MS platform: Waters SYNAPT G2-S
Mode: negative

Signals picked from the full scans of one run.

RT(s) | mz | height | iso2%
340 | 123.045 | 3.4e3 | -
341 | 274.094 | 2.8e4 | -
341 | 187.007 | 1.3e4 | -
341 | 435.143 | 7.6e3 | -
341 | 509.088 | 4.7e3 | -
341 | 662.192 | 3.1e3 | -
341 | 716.964 | 3.0e3 | -
343 | 364.049 | 1.1e4 | -
343 | 163.040 | 4.9e3 | -
343 | 264.136 | 4.6e3 | -
343 | 135.045 | 3.3e3 | -
343 | 240.052 | 3.1e3 | -
344 | 181.051 | 2.0e4 | -
344 | 299.126 | 1.9e4 | -
344 | 441.050 | 1.2e4 | 7
344 | 889.056 | 1.0e4 | 21
344 | 517.038 | 5.8e3 | -
344 | 676.043 | 4.9e3 | -
344 | 416.044 | 4.6e3 | -
344 | 670.035 | 4.2e3 | -
344 | 1124.050 | 3.9e3 | -
344 | 539.017 | 3.8e3 | -
344 | 499.025 | 3.7e3 | -
344 | 243.033 | 3.5e3 | -
344 | 911.039 | 3.5e3 | -
346 | 423.062 | 6.7e3 | -
346 | 567.110 | 4.8e3 | -
346 | 780.121 | 3.4e3 | -
347 | 642.979 | 6.4e3 | 21
347 | 607.149 | 4.5e3 | -
347 | 739.996 | 3.1e3 | -
348 | 188.093 | 1.4e4 | -
348 | 423.086 | 1.3e4 | -
348 | 505.002 | 1.0e4 | 16
348 | 226.018 | 7.5e3 | -
348 | 426.979 | 5.2e3 | -
348 | 308.043 | 4.0e3 | -
348 | 591.144 | 3.1e3 | -
349 | 394.137 | 1.3e4 | -
349 | 445.131 | 9.2e3 | -
